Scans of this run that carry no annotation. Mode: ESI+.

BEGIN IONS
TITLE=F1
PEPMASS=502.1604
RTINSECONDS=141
102.0552 21
136.0739 17
166.0612 18
215.1028 16
219.0716 17
223.0321 18
246.0787 19
253.1263 26
283.1207 17
317.0841 33
320.1211 17
327.0909 17
354.0802 19
371.1824 21
401.1039 18
489.8438 17
500.2290 16
502.1581 100
END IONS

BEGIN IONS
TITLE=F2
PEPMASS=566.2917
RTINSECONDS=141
129.1088 22
156.0764 22
182.9929 22
201.0056 20
257.1367 23
275.1299 29
279.1375 27
353.1606 20
357.1354 20
374.2028 25
396.1426 23
403.0934 21
403.2325 28
499.2202 20
556.7919 20
563.4870 29
564.2367 22
566.2880 100
END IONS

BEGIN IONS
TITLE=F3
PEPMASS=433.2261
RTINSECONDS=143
82.0232 48
86.0578 63
145.0526 71
161.0780 48
187.1414 48
194.1155 49
213.0203 52
221.0858 59
228.1137 57
256.1240 64
275.1497 44
284.1255 100
302.1375 47
351.0306 64
360.6794 48
363.2058 56
369.1935 50
414.1639 48
END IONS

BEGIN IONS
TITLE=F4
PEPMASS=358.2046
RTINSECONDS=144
84.0794 56
114.0632 47
119.0833 53
145.1005 58
152.0717 74
163.0739 100
164.0741 47
177.0557 58
189.1210 53
198.1020 52
228.1343 47
228.1708 58
229.1147 47
276.8836 47
301.1610 46
314.0467 58
323.1730 46
341.1789 68
END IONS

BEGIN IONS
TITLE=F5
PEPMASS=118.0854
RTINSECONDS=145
100.0231 26
100.9517 27
118.0836 100
END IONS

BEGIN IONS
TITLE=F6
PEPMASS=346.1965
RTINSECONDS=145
98.9761 50
105.0696 51
110.0734 63
118.0919 60
173.1264 56
175.1275 57
187.1060 96
189.1266 51
209.0784 49
213.1118 49
215.1021 100
217.1253 66
247.1329 94
262.1629 58
284.1601 59
311.1964 50
313.0437 54
329.1617 53
END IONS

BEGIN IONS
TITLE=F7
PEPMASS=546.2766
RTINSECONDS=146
132.1040 34
143.1207 64
166.0895 25
171.1130 23
211.1589 26
247.1279 31
300.1592 29
312.1896 21
315.0765 20
358.1604 25
367.1646 24
376.1643 22
415.1797 23
433.2068 20
527.0159 28
528.2579 24
542.7902 23
546.2736 100
END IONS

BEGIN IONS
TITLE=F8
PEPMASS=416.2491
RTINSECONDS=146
115.0498 28
132.1023 25
143.1155 27
159.0886 25
171.1147 24
235.1268 22
246.1405 77
256.1376 26
271.0271 26
280.0087 25
292.1224 28
301.1233 31
308.1773 25
344.2038 24
365.6538 29
395.2177 23
399.2471 26
416.2530 100
END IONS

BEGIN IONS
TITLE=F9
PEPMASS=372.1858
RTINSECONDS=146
103.0399 53
110.0734 26
129.0615 27
132.1009 45
152.1037 27
163.0953 31
191.0932 33
199.1163 29
217.9933 25
280.1451 26
284.1722 31
287.6951 28
291.1888 29
303.9933 28
309.1579 60
310.1592 26
350.6735 30
355.1559 100
END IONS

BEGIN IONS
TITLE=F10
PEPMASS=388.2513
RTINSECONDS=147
129.0547 55
133.0623 58
201.1270 47
211.0261 48
218.0843 51
229.1299 51
235.0719 56
243.0664 54
254.1460 61
303.1066 47
325.1561 62
327.1019 52
332.1440 69
371.2251 47
371.3015 71
380.2107 47
383.7892 47
386.2436 100
END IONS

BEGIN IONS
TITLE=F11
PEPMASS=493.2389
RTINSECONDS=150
86.0929 59
118.1382 50
129.1009 48
185.0759 47
189.0828 47
215.0825 51
223.1035 100
239.1246 52
239.1615 56
251.1221 45
263.1455 46
267.1123 89
381.1764 55
402.1241 58
419.2204 55
451.3037 48
456.2626 46
472.2259 53
END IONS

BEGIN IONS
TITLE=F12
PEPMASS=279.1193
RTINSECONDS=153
105.0655 39
120.0799 77
123.0782 38
139.0725 36
151.0756 46
169.0565 41
171.0994 43
182.0395 37
187.0979 66
187.1442 45
193.0865 39
204.0470 42
207.1387 72
218.1164 37
225.1570 36
233.1316 37
243.1208 100
277.1848 37
END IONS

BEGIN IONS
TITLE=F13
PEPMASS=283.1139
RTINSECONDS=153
99.0433 50
128.9599 50
147.0757 48
149.0204 38
158.9834 46
159.1162 39
177.0903 34
237.1644 43
245.0665 44
246.1663 40
247.1404 39
252.1218 42
259.0276 52
265.1358 55
266.1429 42
267.1432 35
281.1328 40
283.1176 100
END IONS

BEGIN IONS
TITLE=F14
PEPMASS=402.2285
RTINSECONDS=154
85.0374 27
133.0600 32
133.0841 33
134.0443 33
136.0764 30
163.1055 26
207.0597 27
257.0477 27
267.1108 26
270.0788 26
298.8783 26
312.1615 30
323.8526 28
331.2027 26
340.1954 27
371.2058 27
385.2078 100
386.2009 49
END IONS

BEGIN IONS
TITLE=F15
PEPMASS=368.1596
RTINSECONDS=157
109.0287 61
110.0732 100
120.0877 49
120.9803 49
123.0378 74
136.0716 66
147.0635 52
158.0746 59
233.1129 65
277.0457 51
319.1152 88
320.1032 62
322.2123 72
323.2229 60
331.1299 66
349.1336 67
350.1447 52
366.2619 52
END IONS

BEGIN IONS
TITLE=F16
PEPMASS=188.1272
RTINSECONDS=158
84.9750 23
99.0769 35
109.0993 42
111.0767 44
112.0783 10
153.0932 15
170.0634 40
170.1138 100
171.0995 58
173.1144 54
END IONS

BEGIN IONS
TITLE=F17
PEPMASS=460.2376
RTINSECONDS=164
103.0387 78
143.1197 34
168.0962 41
168.9737 36
179.1223 39
181.0430 38
195.1471 40
196.1286 39
226.1214 39
233.0947 39
277.1265 48
279.1375 61
305.0929 36
357.7254 36
393.7050 51
443.2166 75
456.9036 47
460.2363 100
END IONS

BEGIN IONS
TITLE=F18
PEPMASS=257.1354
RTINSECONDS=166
84.0411 22
111.0808 21
117.0700 20
153.0808 26
165.0814 28
168.0215 24
211.0980 24
215.0299 21
219.1098 29
220.1114 28
221.0828 22
227.0880 32
239.1213 25
239.1674 29
241.1391 21
249.0557 25
249.1725 35
257.1371 100
END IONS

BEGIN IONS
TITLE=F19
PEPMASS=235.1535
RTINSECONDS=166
90.9460 28
107.0854 26
125.0957 33
129.0546 29
130.9767 30
143.1040 48
145.0717 29
145.1124 34
173.0785 91
199.1020 29
200.0681 29
202.1148 26
217.1052 89
217.1405 100
217.1924 27
219.1029 49
219.1480 28
222.0386 30
END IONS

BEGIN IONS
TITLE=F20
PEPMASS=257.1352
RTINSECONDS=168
89.0638 35
114.0993 26
139.0771 44
142.9533 26
163.0698 32
179.1010 32
180.0361 42
180.1108 30
183.1059 26
200.1048 23
205.1274 44
223.1271 29
225.7658 43
233.0472 47
238.1725 23
239.1214 27
240.1277 26
257.1319 100
END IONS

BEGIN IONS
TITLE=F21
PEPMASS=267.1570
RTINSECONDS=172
101.0675 24
120.0811 24
124.0719 22
126.0639 25
139.0935 20
145.0669 20
149.0955 20
185.1289 17
217.0869 28
231.1381 24
236.0724 32
238.0711 21
244.8888 18
249.1147 33
250.1200 42
253.1642 18
263.1484 18
267.1549 100
END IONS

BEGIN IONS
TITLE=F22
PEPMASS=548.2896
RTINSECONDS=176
89.0639 25
90.0610 25
99.9396 36
103.0380 37
147.0756 28
173.0579 32
175.0980 23
187.1061 23
191.0863 22
226.9743 23
235.1109 25
291.1106 23
337.1039 30
471.1377 23
531.2582 29
532.8229 22
545.1894 31
548.2936 100
END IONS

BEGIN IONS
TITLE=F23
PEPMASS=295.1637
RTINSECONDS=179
111.8699 35
125.0881 43
139.0517 34
139.1145 47
140.0563 42
141.1147 46
151.0424 54
152.8594 40
156.0763 40
157.1336 50
167.1387 45
189.0989 55
237.0874 36
262.0594 45
268.9719 40
278.0754 36
283.0501 40
295.1676 100
END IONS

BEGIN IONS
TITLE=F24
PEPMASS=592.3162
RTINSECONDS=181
87.0408 35
140.0658 34
147.1019 37
167.0652 34
197.0798 49
199.8825 46
261.1045 38
271.0070 36
292.1320 33
345.0520 40
351.1830 51
367.1906 34
418.0484 34
535.2938 47
541.9606 39
553.0965 37
560.9317 39
592.3120 100
END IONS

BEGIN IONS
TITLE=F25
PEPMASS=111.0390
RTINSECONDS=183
87.0046 86
100.0289 60
108.9560 100
END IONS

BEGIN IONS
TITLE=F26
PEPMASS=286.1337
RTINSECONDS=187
97.0688 95
100.0448 74
109.1034 97
127.0726 83
136.0831 73
143.0887 88
184.1618 89
198.1578 95
215.0590 79
229.0935 74
231.1895 68
239.0813 74
252.0993 79
257.0792 100
263.0699 97
269.1823 88
269.2134 86
270.1830 89
END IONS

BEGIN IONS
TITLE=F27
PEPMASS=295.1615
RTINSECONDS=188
108.0553 35
123.0731 28
134.0661 26
139.0500 28
140.0752 25
153.0833 30
166.0867 39
173.1022 32
188.0453 27
195.1221 41
201.0337 29
203.1023 35
211.0778 30
212.0580 27
272.8789 25
277.1217 28
293.1626 25
295.1650 100
END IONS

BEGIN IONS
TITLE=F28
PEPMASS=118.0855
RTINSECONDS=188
81.6994 7
118.0857 100
END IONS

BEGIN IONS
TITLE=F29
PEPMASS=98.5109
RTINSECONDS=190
75.4553 5
83.2466 16
98.5097 100
END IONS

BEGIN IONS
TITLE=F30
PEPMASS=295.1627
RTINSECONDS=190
107.0841 28
109.0723 12
121.1006 23
125.0948 15
133.0644 15
139.0483 53
140.0540 32
142.0728 15
149.0614 16
158.9956 14
178.0728 16
235.0898 14
249.1850 16
260.1707 14
277.1481 13
293.0843 15
293.1353 14
295.1606 100
END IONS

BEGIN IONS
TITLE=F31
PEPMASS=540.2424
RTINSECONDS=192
121.0656 41
140.0753 46
163.0730 67
177.0912 100
181.0469 89
182.0555 63
189.0881 36
267.0682 39
311.1259 56
331.1517 44
343.1030 56
343.1494 47
345.1656 59
349.1603 40
351.1362 62
383.1581 34
507.4712 38
507.7399 35
END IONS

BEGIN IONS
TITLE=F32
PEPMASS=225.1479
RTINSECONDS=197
81.0646 48
121.1072 45
127.1130 35
137.0962 58
137.1171 45
141.0888 35
141.9568 48
155.9746 45
162.0939 27
167.0669 11
167.1003 92
189.0909 58
193.0616 100
207.1327 54
END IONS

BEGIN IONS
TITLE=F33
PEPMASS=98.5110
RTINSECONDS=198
87.1234 22
88.0219 100
91.0257 38
END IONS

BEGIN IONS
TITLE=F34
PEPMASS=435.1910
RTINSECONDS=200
88.0461 42
107.0492 42
121.0399 45
139.0519 58
147.0780 52
173.0500 53
181.0474 70
190.0872 42
211.1125 54
218.0518 44
234.0791 44
236.1031 48
252.1374 55
359.0276 42
411.0224 45
411.1755 61
417.1644 45
435.1919 100
END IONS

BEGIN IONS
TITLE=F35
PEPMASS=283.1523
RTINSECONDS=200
95.0445 40
103.0235 38
109.1014 31
121.1028 29
146.0984 25
173.1154 40
181.1260 26
189.1292 25
209.0725 35
211.0923 27
225.0925 37
243.1065 32
253.0884 62
253.1137 30
264.1234 27
264.1557 39
266.1043 33
283.1496 100
END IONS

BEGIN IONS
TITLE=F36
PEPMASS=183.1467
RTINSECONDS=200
95.0484 23
98.9882 25
99.0472 19
112.9555 25
123.0401 21
123.0820 21
124.0100 26
128.0403 21
130.9654 19
137.0939 17
146.1080 11
147.1142 19
155.0698 15
156.1368 100
159.9700 11
167.1055 14
179.9774 12
183.1493 39
END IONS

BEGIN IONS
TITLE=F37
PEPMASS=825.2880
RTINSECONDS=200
118.9706 54
151.0376 100
189.1073 50
222.0061 55
235.1449 56
283.0103 62
310.1344 54
321.0216 61
337.1002 55
353.2166 52
354.2186 57
376.8764 54
451.1842 54
497.1589 63
553.0923 53
558.2283 52
582.8329 60
825.2953 61
END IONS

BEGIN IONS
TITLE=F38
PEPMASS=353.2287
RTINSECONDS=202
115.0760 32
125.0570 26
127.0569 20
131.0905 25
165.1018 28
174.1421 35
181.0483 20
191.1548 28
200.1215 20
203.1249 22
233.0824 51
259.2064 20
267.0876 36
322.1622 20
335.1537 21
336.2063 33
351.1841 22
353.2274 100
END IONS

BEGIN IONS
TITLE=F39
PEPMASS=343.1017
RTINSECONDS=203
83.1197 53
105.0324 49
131.0791 56
139.0724 43
140.0470 43
146.9670 50
152.0789 43
161.0275 37
163.0737 60
165.0916 38
181.0495 100
189.0880 37
200.0596 39
235.1325 44
281.1570 45
291.1951 38
313.0468 42
338.1081 48
END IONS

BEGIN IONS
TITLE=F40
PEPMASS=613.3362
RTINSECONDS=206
151.1097 52
187.1096 56
205.0903 100
227.0490 61
232.1335 57
253.0956 52
301.0987 49
319.9751 67
323.0263 58
365.1365 54
495.1818 54
529.2995 72
536.6333 60
537.2828 68
551.2982 52
563.9728 59
608.2618 51
613.3389 90
END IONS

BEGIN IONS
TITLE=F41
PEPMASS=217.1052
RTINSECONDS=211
101.0595 14
111.0431 32
131.0814 37
135.0785 42
137.1310 29
139.1146 37
155.0672 29
171.0785 44
173.0824 31
177.0582 45
179.0318 35
181.1098 37
183.1380 25
199.0375 38
199.0783 42
200.0709 39
201.1094 39
217.1063 100
END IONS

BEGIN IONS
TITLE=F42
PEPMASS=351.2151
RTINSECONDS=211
125.0926 68
129.0907 78
133.0838 71
147.0996 76
154.0934 76
163.1179 72
168.1116 88
207.1366 68
235.0954 100
253.0313 78
297.1962 72
311.0346 92
315.1748 82
328.9052 67
333.2313 80
333.3002 85
349.1632 79
349.1966 84
END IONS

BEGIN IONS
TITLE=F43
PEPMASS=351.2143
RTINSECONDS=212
130.0457 20
133.0255 19
133.0622 23
139.0467 17
151.0976 21
155.0723 17
157.0790 25
159.0685 23
207.0624 17
235.0931 18
286.1728 17
288.0457 23
290.2124 18
327.1233 17
330.1830 18
335.2159 18
336.1191 20
351.2118 100
END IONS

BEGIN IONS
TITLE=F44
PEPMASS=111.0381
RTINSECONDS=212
87.0056 86
96.0069 73
97.0274 82
99.0102 100
END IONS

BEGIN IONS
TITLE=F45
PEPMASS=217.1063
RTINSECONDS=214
76.9355 43
100.0488 55
111.0431 54
141.0887 39
155.0721 38
155.1068 52
158.9956 48
159.1134 46
165.0890 28
181.1633 40
183.1068 45
194.0654 76
194.9582 35
217.1046 100
END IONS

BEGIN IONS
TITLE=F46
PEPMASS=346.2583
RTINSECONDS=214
110.1003 53
115.0760 48
121.1005 51
129.0545 53
150.1021 54
151.0681 59
151.1072 53
159.1009 46
176.1441 46
205.1301 54
213.1710 55
231.1048 99
251.1721 52
257.0632 48
311.1131 50
311.1538 58
311.2188 100
339.7256 53
END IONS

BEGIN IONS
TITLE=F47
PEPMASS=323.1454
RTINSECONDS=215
133.0850 15
135.1154 12
165.1068 13
179.1035 11
195.0969 13
203.1446 14
207.2080 12
225.1547 12
254.1962 12
262.1462 11
271.0428 13
274.1050 14
289.1868 11
299.0770 11
305.2730 12
312.7195 14
318.7102 12
323.1454 100
END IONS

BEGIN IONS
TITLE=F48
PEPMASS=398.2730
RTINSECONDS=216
87.0425 37
101.9528 20
103.0732 39
129.0909 19
133.0851 21
148.1043 19
162.0913 21
166.0611 19
167.0738 25
173.1111 25
181.0519 21
189.0908 20
253.1768 24
309.0359 19
344.1627 21
378.1121 24
381.2504 31
398.2758 100
END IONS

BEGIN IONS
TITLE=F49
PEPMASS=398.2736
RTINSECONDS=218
87.0509 20
97.0668 22
109.1034 24
147.0947 23
147.1130 19
168.0704 20
185.0963 20
194.1264 27
277.0654 22
280.0947 20
283.1505 20
306.1317 32
355.0906 21
355.1281 22
363.2623 20
370.8643 20
381.2729 25
398.2756 100
END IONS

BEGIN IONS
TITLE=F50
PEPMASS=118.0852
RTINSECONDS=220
101.0255 11
118.0850 100
END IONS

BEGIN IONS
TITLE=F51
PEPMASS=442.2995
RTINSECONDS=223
103.0730 61
125.0192 30
129.0928 35
153.0537 32
173.1178 34
179.0663 34
201.1295 34
233.1491 37
234.1336 28
236.1608 33
237.1792 30
273.1317 32
285.0738 31
335.2227 28
375.2144 30
391.2136 28
423.1526 33
442.2986 100
END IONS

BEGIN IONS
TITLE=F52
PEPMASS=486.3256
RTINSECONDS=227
89.0582 24
103.0741 22
120.0789 31
193.1196 23
205.1216 27
214.0544 23
223.2102 23
239.0875 27
245.0257 24
253.1009 28
261.1063 23
308.0862 27
453.2802 36
469.2924 29
477.4583 25
483.9919 26
484.2969 25
486.3282 100
END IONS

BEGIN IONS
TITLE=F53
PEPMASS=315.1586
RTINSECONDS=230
97.1001 43
105.0328 37
107.0485 68
133.0662 49
143.0959 61
149.0577 100
165.0584 41
169.1081 52
197.1015 40
198.1187 44
212.1188 38
221.0798 37
235.1326 47
254.0823 50
259.1105 44
292.1017 42
297.1757 39
301.1712 50
END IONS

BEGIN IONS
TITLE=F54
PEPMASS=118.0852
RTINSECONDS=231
100.0230 25
100.9955 25
118.0844 100
END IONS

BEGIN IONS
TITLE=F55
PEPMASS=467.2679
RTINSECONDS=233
99.0887 40
112.0867 45
121.0349 56
125.0970 49
140.0658 56
141.0887 40
151.0779 40
152.1108 41
167.1130 37
171.1002 40
233.1522 37
263.0806 36
290.0970 36
433.3344 42
449.2377 44
464.3228 44
465.2736 84
467.2738 100
END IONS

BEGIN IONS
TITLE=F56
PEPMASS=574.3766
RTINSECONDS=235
153.0931 42
159.1084 57
161.1006 41
177.0556 44
182.0501 41
193.0974 50
195.0998 54
210.0679 45
345.1407 46
346.1497 44
353.0146 49
501.3231 44
508.2325 48
521.3168 48
532.7397 47
556.2944 47
557.1199 46
574.3793 100
END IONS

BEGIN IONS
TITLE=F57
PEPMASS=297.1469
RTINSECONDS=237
81.0663 19
87.0417 19
99.0768 18
127.0793 22
160.0930 22
175.0483 19
209.0838 23
209.1183 18
213.1043 20
233.0916 19
237.0929 28
251.1170 21
263.1774 19
275.1363 19
279.1235 21
279.1430 49
281.1771 23
297.1439 100
END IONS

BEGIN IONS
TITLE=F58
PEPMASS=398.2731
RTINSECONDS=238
103.0757 22
109.0931 13
123.1150 10
137.0915 11
145.1819 14
147.0986 28
153.0907 13
175.1352 12
181.0484 13
267.0780 11
281.1039 14
293.1355 12
329.2011 13
365.1899 11
379.2419 11
383.0998 12
383.1659 13
398.2736 100
END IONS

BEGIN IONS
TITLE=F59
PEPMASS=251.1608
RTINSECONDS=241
101.0615 30
175.1326 24
193.0091 29
200.1497 38
216.1507 26
217.1222 23
217.1485 18
217.1720 28
227.9276 18
233.0249 29
233.1615 31
234.1156 24
235.1326 27
244.1024 33
251.1637 100
END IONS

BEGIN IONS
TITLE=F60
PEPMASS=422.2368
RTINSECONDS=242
101.0715 52
139.0466 48
140.1082 45
151.0746 48
179.1436 45
188.1898 52
209.0786 56
217.1046 51
245.1534 49
269.1691 80
274.1349 48
337.1841 55
351.2535 77
368.1878 45
379.1141 45
387.1932 100
403.2207 45
419.2486 58
END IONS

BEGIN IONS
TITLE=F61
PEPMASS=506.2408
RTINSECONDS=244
137.0597 19
229.0755 20
229.1597 19
239.0937 21
269.0341 22
277.1194 19
295.1982 20
296.9907 20
302.1345 20
305.1621 23
307.1971 20
309.1468 100
318.1819 23
361.2042 21
413.0843 23
451.1597 23
455.3115 24
491.2174 19
END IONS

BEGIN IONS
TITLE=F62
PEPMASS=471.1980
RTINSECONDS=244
125.0926 19
145.1052 14
147.0827 13
163.0850 14
194.1459 13
207.0995 13
209.0954 13
223.1508 13
257.1175 14
270.1667 15
309.1475 100
310.1473 15
310.1798 16
316.2169 16
387.8066 16
455.1291 15
468.3239 14
469.2477 19
END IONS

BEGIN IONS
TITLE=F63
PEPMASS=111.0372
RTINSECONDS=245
79.0176 46
82.0196 38
88.0256 55
96.0102 100
97.0275 57
99.0136 55
100.0350 20
END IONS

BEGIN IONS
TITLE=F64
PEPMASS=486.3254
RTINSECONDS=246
103.0747 57
140.0777 19
141.0606 15
147.1070 16
165.0917 16
192.9623 19
203.1081 18
213.1626 16
217.1252 16
281.0740 16
316.2207 17
358.1281 15
424.2581 17
434.2707 16
446.1828 18
449.2577 17
484.2881 35
486.3256 100
END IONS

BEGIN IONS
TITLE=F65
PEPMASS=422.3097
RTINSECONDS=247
151.0973 38
161.1287 47
177.1221 37
181.0819 40
185.1184 40
193.1143 45
214.2176 56
228.1260 45
229.1454 100
234.1433 39
247.1967 37
292.1327 50
295.2281 40
351.2510 77
381.9261 47
402.1761 50
402.2239 42
404.2838 42
END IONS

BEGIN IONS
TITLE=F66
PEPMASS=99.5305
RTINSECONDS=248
99.0413 100
99.5326 94
END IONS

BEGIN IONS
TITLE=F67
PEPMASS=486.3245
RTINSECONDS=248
103.0881 42
123.0468 46
169.0488 35
175.0722 34
177.0515 77
180.0735 39
193.1584 42
199.1275 41
221.1569 45
251.1231 43
251.1673 55
277.0955 39
288.9608 43
292.1971 34
325.1465 100
326.1441 59
355.1211 34
486.3262 83
END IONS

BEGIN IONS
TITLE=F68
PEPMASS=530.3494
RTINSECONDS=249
89.0714 15
103.0749 22
147.1007 17
147.1215 15
160.9924 15
167.0670 14
181.0592 14
207.0711 13
261.1093 31
277.9731 16
278.1986 15
281.1341 14
291.1616 16
299.1739 16
365.2281 14
431.1251 16
515.2711 15
530.3525 100
END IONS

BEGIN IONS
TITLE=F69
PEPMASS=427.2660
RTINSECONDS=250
95.0852 63
110.0191 60
121.1029 61
127.0794 57
151.0756 60
151.1122 62
195.0694 63
213.1364 66
261.1209 53
287.0681 63
294.1303 66
311.1856 70
324.9767 69
327.1556 65
375.2457 70
377.2691 91
400.2763 60
427.2600 100
END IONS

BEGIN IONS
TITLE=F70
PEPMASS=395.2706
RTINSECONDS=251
88.0368 29
89.0657 34
95.0464 30
97.0531 35
99.0432 27
107.0512 26
118.0852 100
145.1172 35
167.1157 26
173.1362 29
176.0809 44
178.0623 39
209.1127 30
210.1171 30
231.1260 28
287.1386 32
295.2324 33
311.0347 37
END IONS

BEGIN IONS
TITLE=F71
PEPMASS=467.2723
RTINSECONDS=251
99.0446 33
101.0555 31
103.0719 27
109.1014 37
118.0918 26
121.0372 58
123.0444 31
140.0558 28
209.1155 28
221.1331 25
227.1282 27
279.1889 30
293.1831 25
337.1986 25
395.1421 26
404.2752 24
410.2931 27
467.2749 100
END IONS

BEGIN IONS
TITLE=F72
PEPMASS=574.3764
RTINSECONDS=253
103.0746 59
107.0903 52
125.0904 39
133.0919 40
143.1101 37
191.1823 51
240.1245 43
246.1410 40
261.0693 41
261.1113 43
263.2000 40
302.1206 38
315.2066 37
337.0926 41
441.7633 37
455.1809 48
463.1285 41
574.3693 100
END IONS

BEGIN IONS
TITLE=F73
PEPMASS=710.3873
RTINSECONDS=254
181.0456 20
197.1098 18
217.0723 15
233.1325 17
236.0876 20
278.1904 100
279.1948 21
317.1012 19
355.1319 18
422.2373 16
469.1717 15
540.1481 16
559.2899 15
563.9539 18
566.1797 16
604.1602 16
614.2580 15
673.4056 16
END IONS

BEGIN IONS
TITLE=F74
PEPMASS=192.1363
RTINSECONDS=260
107.0884 8
110.9532 8
118.0941 9
119.0478 24
119.0878 8
120.0508 12
155.0327 10
177.0744 6
192.1372 100
END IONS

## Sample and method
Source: Homo sapiens
Mass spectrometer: maXis
Study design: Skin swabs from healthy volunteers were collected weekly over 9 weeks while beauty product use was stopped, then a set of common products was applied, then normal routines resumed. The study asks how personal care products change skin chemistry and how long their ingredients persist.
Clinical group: healthy
Material: skin swab, Foot
Time: week 8
Treatment: personal products resumed
Method: C18 positive ESI, maXis Q-TOF
Study: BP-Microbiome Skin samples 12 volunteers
